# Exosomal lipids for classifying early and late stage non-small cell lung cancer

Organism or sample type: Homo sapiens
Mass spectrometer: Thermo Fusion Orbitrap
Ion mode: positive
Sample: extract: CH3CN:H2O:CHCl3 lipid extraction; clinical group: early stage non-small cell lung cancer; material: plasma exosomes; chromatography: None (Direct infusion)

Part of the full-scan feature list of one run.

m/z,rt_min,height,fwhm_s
436.870,0.96,1.9e5,32
249.182,0.96,1.5e5,32
573.161,0.96,1.2e5,22
256.300,1.32,1.2e5,32
389.257,1.41,1.3e6,38
272.295,1.50,6.6e6,43
245.267,1.50,2.3e6,32
472.275,1.50,2.1e6,32
272.258,1.50,2.0e6,27
300.290,1.50,1.1e6,27
428.249,1.50,1.1e6,48
934.741,1.50,7.8e5,38
900.801,1.50,7.2e5,38
384.223,1.50,5.8e5,38
284.258,1.50,4.7e5,43
284.295,1.50,4.1e5,27
518.317,1.50,3.7e5,32
564.447,1.50,3.5e5,22
693.410,1.50,3.3e5,32
256.263,1.50,3.3e5,48
386.238,1.50,3.2e5,48
312.290,1.50,3.1e5,38
260.258,1.50,2.8e5,32
534.312,1.50,2.7e5,43
258.243,1.50,2.5e5,22
654.515,1.50,2.4e5,48
659.471,1.50,2.3e5,38
300.253,1.50,2.3e5,22
698.541,1.50,2.2e5,38
462.290,1.50,2.2e5,167
714.536,1.50,2.2e5,32
355.220,1.50,2.1e5,38
686.499,1.50,2.1e5,38
434.285,1.50,2.1e5,43
610.489,1.50,2.0e5,75
532.297,1.50,1.9e5,27
656.458,1.50,1.9e5,48
374.239,1.50,1.8e5,27
997.604,1.50,1.7e5,54
418.265,1.50,1.3e5,32
529.462,1.59,7.2e6,32
578.514,1.59,2.3e6,32
473.399,1.59,1.4e6,32
569.454,1.59,1.0e6,32
583.470,1.59,9.5e5,32
564.499,1.59,9.4e5,32
580.494,1.59,6.8e5,27
606.546,1.59,6.5e5,27
1057.915,1.59,6.5e5,27
561.331,1.59,6.1e5,43
282.279,1.59,5.7e5,27
291.195,1.59,5.5e5,32
517.305,1.59,5.0e5,38
195.123,1.59,5.0e5,38
585.449,1.59,4.8e5,27
161.096,1.59,4.7e5,38
505.425,1.59,4.3e5,32
652.500,1.59,4.0e5,22
277.180,1.59,3.8e5,48
221.117,1.59,3.7e5,32
608.473,1.59,3.7e5,22
533.457,1.59,3.5e5,32
301.205,1.59,3.1e5,38
367.196,1.59,3.0e5,32
520.421,1.59,2.9e5,27
491.410,1.59,2.9e5,32
696.526,1.59,2.9e5,22
203.107,1.59,2.8e5,27
411.223,1.59,2.8e5,48
490.286,1.59,2.8e5,43
670.510,1.59,2.7e5,38
434.245,1.59,2.5e5,75
340.197,1.59,2.4e5,59
249.184,1.59,2.3e5,32
455.249,1.59,2.2e5,32
690.427,1.59,2.0e5,32
514.286,1.59,2.0e5,38
421.259,1.59,1.9e5,27
602.338,1.59,1.9e5,43
859.486,1.59,1.9e5,108
377.233,1.59,1.9e5,54
242.248,1.59,1.9e5,59
207.174,1.59,1.8e5,48
780.459,1.59,1.8e5,38
240.232,1.59,1.7e5,38
298.186,1.59,1.7e5,48
806.585,1.59,1.7e5,27
646.365,1.59,1.5e5,32
492.324,1.77,1.5e5,70
608.877,1.95,1.5e5,27
465.218,1.95,1.5e5,27
1339.128,2.22,2.1e5,59
468.247,2.22,2.0e5,129
834.601,2.22,1.4e5,54
850.786,2.31,3.6e5,91
949.724,2.31,2.4e5,177
1049.776,2.31,2.3e5,102
318.218,2.31,2.2e5,151
394.257,2.31,2.0e5,134
325.163,2.31,1.9e5,204
690.618,2.31,1.9e5,145
299.314,2.31,1.9e5,204
372.220,2.31,1.8e5,102
517.903,2.31,1.8e5,183
565.299,2.31,1.8e5,54
340.348,2.31,1.7e5,108
230.175,2.31,1.6e5,194
978.659,2.31,1.6e5,81
777.483,2.31,1.5e5,43
997.603,2.31,1.5e5,22
459.270,2.31,1.4e5,43
456.405,2.31,1.4e5,70
674.672,2.31,1.3e5,43
446.239,2.31,1.3e5,27
333.283,2.31,1.2e5,38
764.574,2.40,5.3e6,70
874.786,2.40,3.1e6,124
750.559,2.40,2.9e6,65
758.569,2.40,1.8e6,161
778.590,2.40,1.8e6,75
900.801,2.40,8.1e5,151
760.585,2.40,7.2e5,129
902.817,2.40,5.3e5,86
569.461,2.40,4.8e5,199
173.448,2.40,4.4e5,65
605.373,2.40,3.5e5,167
434.245,2.40,3.4e5,65
428.255,2.40,2.7e5,32
903.741,2.40,2.3e5,65
768.537,2.40,2.2e5,81
700.410,2.40,1.9e5,91
504.389,2.40,1.9e5,156
904.831,2.40,1.9e5,59
569.333,2.40,1.9e5,86
828.590,2.40,1.9e5,129
474.285,2.40,1.8e5,59
402.212,2.40,1.8e5,145
671.471,2.40,1.7e5,43
337.235,2.40,1.7e5,59
229.272,2.40,1.6e5,48
776.599,2.40,1.6e5,54
618.379,2.40,1.6e5,27
994.726,2.40,1.6e5,48
538.431,2.40,1.5e5,59
644.420,2.40,1.5e5,43
586.378,2.40,1.5e5,48
587.442,2.40,1.5e5,59
409.312,2.40,1.4e5,129
170.120,2.40,1.3e5,48
629.401,2.49,2.0e5,134
249.185,2.58,2.7e5,43
522.339,2.58,1.2e5,38
784.585,2.67,4.1e5,81
780.597,2.67,2.5e5,134
526.863,2.67,1.7e5,75
410.472,2.67,1.7e5,140
793.609,2.67,1.7e5,54
315.309,2.67,1.6e5,91
434.285,2.67,1.6e5,65
734.453,2.67,1.5e5,70
606.369,2.76,2.0e5,134
454.192,2.76,1.4e5,54
537.165,2.76,1.4e5,194
428.254,2.84,2.0e5,22
425.775,2.84,1.9e5,140
390.249,2.84,1.6e5,59
278.687,2.84,1.6e5,113
216.123,3.02,1.4e5,86
1204.306,3.02,1.3e5,32
312.290,3.02,1.3e5,38
838.838,3.02,1.3e5,43
372.105,3.11,1.4e5,43
242.248,3.11,1.4e5,70
270.978,3.38,2.2e5,81
436.870,3.38,1.7e5,86
572.845,3.47,1.7e5,140
244.263,3.65,1.8e7,124
432.280,3.65,1.2e7,124
476.307,3.65,1.1e7,124
388.254,3.65,1.0e7,124
520.333,3.65,7.4e6,124
764.574,3.65,6.5e6,38
344.228,3.65,5.3e6,124
564.359,3.65,4.5e6,124
874.786,3.65,3.4e6,75
560.328,3.65,2.8e6,124
300.202,3.65,2.8e6,129
906.710,3.65,2.8e6,124
516.302,3.65,2.6e6,124
608.385,3.65,2.2e6,124
604.354,3.65,2.1e6,124
327.201,3.65,2.1e6,129
371.228,3.65,1.9e6,124
271.274,3.65,1.9e6,124
648.380,3.65,1.7e6,124
200.237,3.65,1.6e6,124
751.562,3.65,1.5e6,38
228.269,3.65,1.4e6,172
877.805,3.65,1.2e6,86
273.298,3.65,1.1e6,124
